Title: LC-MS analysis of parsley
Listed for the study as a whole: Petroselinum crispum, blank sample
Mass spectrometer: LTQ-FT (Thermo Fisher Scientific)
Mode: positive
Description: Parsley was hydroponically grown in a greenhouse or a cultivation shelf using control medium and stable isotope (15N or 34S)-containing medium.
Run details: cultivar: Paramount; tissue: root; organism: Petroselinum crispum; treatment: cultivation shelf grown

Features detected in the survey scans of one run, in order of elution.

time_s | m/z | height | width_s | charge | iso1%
2703 | 479.1033 | 1.6e5 | 19 | 1 | 20
2707 | 813.2091 | 2.2e5 | 17 | 1 | 39
2721 | 271.0599 | 3.2e5 | 15 | - | -
2721 | 563.2130 | 2.5e5 | 18 | 1 | 29
2722 | 1130.3070 | 2.0e6 | 29 | - | -
2726 | 565.1417 | 1.0e6 | 29 | 1 | 32
2726 | 271.0602 | 3.6e5 | 17 | 1 | 18
2727 | 1131.3131 | 7.0e5 | 29 | 1 | 26
2727 | 565.1220 | 1.9e5 | 25 | 1 | 18
2729 | 565.1539 | 2.3e7 | 29 | 1 | 22
2733 | 1129.2998 | 4.1e6 | 29 | - | -
2745 | 563.2128 | 3.0e5 | 15 | 1 | 26
2762 | 1159.3150 | 2.0e5 | 20 | 1 | 59
2766 | 595.1642 | 3.4e6 | 16 | 1 | 24
2766 | 1189.3256 | 3.3e5 | 12 | 1 | 53
2790 | 671.2318 | 2.9e6 | 16 | 1 | 30
2790 | 706.2710 | 6.2e5 | 18 | 1 | 34
2792 | 595.1646 | 6.0e6 | 16 | 1 | 23
2792 | 1189.3268 | 6.5e5 | 14 | 1 | 53
2792 | 1283.4059 | 2.0e5 | 14 | 1 | 72
2792 | 653.2237 | 1.7e5 | 30 | 1 | 33
2814 | 651.1365 | 3.9e5 | 17 | 1 | 33
2816 | 651.1538 | 1.1e7 | 17 | 1 | 25
2816 | 1301.3064 | 4.5e5 | 14 | 1 | 60
2822 | 543.1710 | 3.3e5 | 14 | 1 | 25
2837 | 653.2230 | 1.8e5 | 18 | 1 | 38
2839 | 433.1124 | 9.1e5 | 13 | 1 | 17
2839 | 549.1752 | 5.5e5 | 15 | 1 | 28
2839 | 567.1860 | 2.4e5 | 15 | 1 | 33
2839 | 746.2660 | 1.8e5 | 17 | 1 | 35
2845 | 737.2291 | 3.6e5 | 14 | 1 | 34
2847 | 900.3785 | 3.6e5 | 12 | 1 | 43
2849 | 769.3186 | 4.5e5 | 15 | 1 | 38
2867 | 1301.3050 | 3.2e6 | 36 | 1 | 62
2870 | 651.1368 | 1.6e6 | 32 | 1 | 31
2872 | 654.1647 | 3.4e5 | 30 | 1 | 13
2873 | 271.0602 | 2.7e5 | 28 | 1 | 17
2875 | 651.1536 | 4.1e7 | 30 | 1 | 30
2903 | 1331.3157 | 3.1e5 | 21 | 1 | 68
2925 | 681.1432 | 2.7e5 | 40 | 1 | 42
2926 | 681.1638 | 1.1e7 | 18 | 1 | 23
2926 | 1361.3254 | 4.1e5 | 16 | 1 | 66
2928 | 446.1656 | 1.4e5 | 18 | 1 | 17
2936 | 693.2025 | 2.4e5 | 15 | 1 | 41
2938 | 679.2975 | 2.9e5 | 14 | 1 | 36
2943 | 731.1123 | 1.7e5 | 20 | 1 | 35
2950 | 524.1798 | 1.2e6 | 20 | 2 | 46
2950 | 1047.3545 | 1.9e5 | 20 | 1 | 48
2957 | 737.1299 | 3.0e5 | 20 | 1 | 35
2959 | 737.1531 | 5.9e6 | 19 | 1 | 26
2974 | 823.2284 | 2.8e5 | 17 | 1 | 41
2974 | 629.1706 | 1.6e5 | 19 | 1 | 28
2976 | 437.1717 | 1.7e5 | 21 | 1 | 8
2989 | 675.2644 | 3.7e5 | 14 | 1 | 35
2992 | 609.1811 | 4.0e5 | 12 | 1 | 29
3004 | 519.1121 | 3.5e6 | 18 | 1 | 20
3004 | 1037.2199 | 2.0e5 | 14 | 1 | 46
3006 | 669.2174 | 5.5e5 | 16 | 1 | 35
3019 | 707.2175 | 3.4e5 | 15 | 1 | 32
3041 | 1023.2772 | 1.4e5 | 35 | 1 | 52
3049 | 688.2597 | 6.7e5 | 35 | 1 | 35
3049 | 655.2291 | 2.3e5 | 35 | 1 | 20
3049 | 653.2024 | 2.1e5 | 18 | 1 | 37
3055 | 772.2857 | 2.0e5 | 21 | 2 | 101
3057 | 437.1717 | 1.1e6 | 14 | 2 | 32
3057 | 873.3370 | 2.8e5 | 14 | 1 | 41
3059 | 875.3111 | 8.9e5 | 41 | 1 | 45
3065 | 779.2033 | 1.9e5 | 17 | 1 | 37
3068 | 653.2212 | 4.1e6 | 17 | 1 | 33
3068 | 889.2918 | 2.4e5 | 17 | 1 | 46
3078 | 476.1760 | 2.1e5 | 17 | 1 | 22
3102 | 607.1652 | 2.2e5 | 16 | 1 | 29
3102 | 719.2177 | 1.5e5 | 18 | 1 | 37
3106 | 516.2071 | 1.6e5 | 13 | 1 | 25
3120 | 721.2331 | 3.9e5 | 13 | 1 | 33
3125 | 695.1805 | 8.9e5 | 15 | 1 | 31
3133 | 437.1715 | 5.1e5 | 15 | 2 | 35
3142 | 793.2172 | 2.3e5 | 16 | 1 | 40
3170 | 490.1915 | 2.1e5 | 18 | 1 | 23
3194 | 585.1809 | 1.6e5 | 18 | 1 | 30
3197 | 742.2839 | 3.8e5 | 14 | 1 | 33
3202 | 873.2960 | 1.4e5 | 22 | 1 | 59
3225 | 1119.5584 | 5.7e5 | 15 | 1 | 65
3227 | 501.1444 | 9.1e5 | 15 | 1 | 17
3227 | 957.5044 | 4.6e5 | 15 | 1 | 47
3227 | 1136.5862 | 3.4e5 | 17 | 1 | 67
3227 | 1120.0611 | 2.1e5 | 13 | 2 | 176
3227 | 663.1974 | 1.4e5 | 15 | 1 | 24
3227 | 439.3568 | 1.4e5 | 13 | 1 | 29
3235 | 807.2338 | 3.1e5 | 15 | 1 | 39
3293 | 566.2518 | 1.6e6 | 12 | 1 | 25
3307 | 742.2835 | 6.5e5 | 14 | 1 | 30
3321 | 517.3014 | 2.8e5 | 14 | 1 | 31
3351 | 831.2330 | 1.6e5 | 16 | 1 | 43
3362 | 517.3014 | 4.2e5 | 12 | 1 | 29
3362 | 798.3036 | 2.3e5 | 20 | 1 | 34
3396 | 798.3023 | 1.8e6 | 15 | 1 | 32
3419 | 833.2489 | 1.4e5 | 19 | 1 | 39
3460 | 798.3018 | 4.4e6 | 14 | 1 | 31
3462 | 798.2729 | 1.6e5 | 18 | 1 | 41
